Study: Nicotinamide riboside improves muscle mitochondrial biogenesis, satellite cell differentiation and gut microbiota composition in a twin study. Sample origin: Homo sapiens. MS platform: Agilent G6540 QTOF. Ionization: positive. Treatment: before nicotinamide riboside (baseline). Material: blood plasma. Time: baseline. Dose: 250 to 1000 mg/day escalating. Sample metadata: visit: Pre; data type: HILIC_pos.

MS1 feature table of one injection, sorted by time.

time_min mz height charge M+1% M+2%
12.15 144.138 5.0e2 - - -
12.15 126.110 4.8e2 - - -
12.15 211.145 4.4e2 - - -
12.15 313.332 3.9e2 - - -
12.16 208.132 6.3e2 - - -
12.16 454.373 5.2e2 - - -
12.16 198.184 4.4e2 - - -
12.16 369.347 4.1e2 - - -
12.17 111.055 5.9e2 - - -
12.17 484.407 5.5e2 - - -
12.17 563.471 5.0e2 - - -
12.17 172.130 4.3e2 - - -
12.18 349.297 5.3e2 - - -
12.18 172.956 4.5e2 - - -
12.18 169.132 4.1e2 - - -
12.19 123.056 6.4e2 - - -
12.19 294.255 5.3e2 - - -
12.19 279.159 5.3e2 - - -
12.19 453.341 4.8e2 - - -
12.19 440.357 4.7e2 - - -
12.19 340.257 4.3e2 - - -
12.19 260.160 4.2e2 - - -
12.21 313.328 5.9e2 - - -
12.21 226.123 5.6e2 - - -
12.21 437.375 4.8e2 - - -
12.21 364.142 4.0e2 - - -
12.22 133.083 5.2e2 - - -
12.23 239.082 1.0e3 - - -
12.23 131.162 6.2e2 - - -
12.23 454.378 5.6e2 - - -
12.23 107.070 5.3e2 - - -
12.23 426.368 4.1e2 - - -
12.24 306.278 6.4e2 - - -
12.24 334.306 5.8e2 - - -
12.24 127.085 5.3e2 - - -
12.24 392.288 4.7e2 - - -
12.25 429.340 7.2e2 - - -
12.25 125.071 6.6e2 - - -
12.25 181.170 5.5e2 - - -
12.25 367.374 4.8e2 - - -
12.25 676.681 4.4e2 - - -
12.25 542.431 4.3e2 - - -
12.25 703.536 4.1e2 - - -
12.26 210.160 6.9e2 - - -
12.26 294.207 6.4e2 - - -
12.26 385.347 6.3e2 - - -
12.26 349.294 4.6e2 - - -
12.27 224.127 7.1e2 - - -
12.27 364.306 6.6e2 - - -
12.27 115.085 5.4e2 - - -
12.27 283.176 5.3e2 - - -
12.28 440.378 7.7e2 - - -
12.28 110.059 5.4e2 - - -
12.28 149.024 4.8e2 - - -
12.28 369.348 4.5e2 - - -
12.28 496.338 4.3e2 - - -
12.28 318.023 4.2e2 - - -
12.29 337.327 8.5e2 - - -
12.29 356.314 4.9e2 - - -
12.29 272.230 4.6e2 - - -
12.29 298.046 4.4e2 - - -
12.29 406.201 4.1e2 - - -
12.30 227.173 2.1e3 - - -
12.30 311.184 5.1e2 - - -
12.30 201.101 4.9e2 - - -
12.30 344.226 4.6e2 - - -
12.30 186.148 4.6e2 - - -
12.30 225.194 4.1e2 - - -
12.31 211.170 4.6e2 - - -
12.31 645.500 4.0e2 - - -
12.32 294.248 7.3e2 - - -
12.32 167.116 5.7e2 - - -
12.32 256.175 4.9e2 - - -
12.32 514.418 4.1e2 - - -
12.33 224.177 4.6e2 - - -
12.33 300.288 4.5e2 - - -
12.33 227.210 4.3e2 - - -
12.33 225.123 4.1e2 - - -
12.35 196.147 6.7e2 - - -
12.35 396.351 4.5e2 - - -
12.35 121.089 4.2e2 - - -
12.35 356.192 3.9e2 - - -
12.37 214.180 8.3e2 - - -
12.37 235.131 7.3e2 - - -
12.37 364.307 5.1e2 - - -
12.37 297.244 4.5e2 - - -
12.38 365.345 7.3e2 - - -
12.38 128.108 6.8e2 - - -
12.38 452.355 4.6e2 - - -
12.38 211.172 4.4e2 - - -
12.38 255.204 4.3e2 - - -
12.39 272.227 5.5e2 - - -
12.40 300.205 8.8e2 - - -
12.40 133.076 5.6e2 - - -
12.40 410.345 5.2e2 - - -
12.41 214.184 5.5e2 - - -
12.41 169.086 5.3e2 - - -
12.41 382.379 4.0e2 - - -
12.42 145.076 8.2e2 - - -
12.42 251.156 5.6e2 - - -
12.42 124.038 5.1e2 - - -
12.43 391.282 8.5e2 - - -
12.43 365.342 5.4e2 - - -
12.43 516.425 5.1e2 - - -
12.44 365.314 4.9e2 - - -
12.44 349.297 4.2e2 - - -
12.45 213.145 9.0e2 - - -
12.45 536.574 4.2e2 - - -
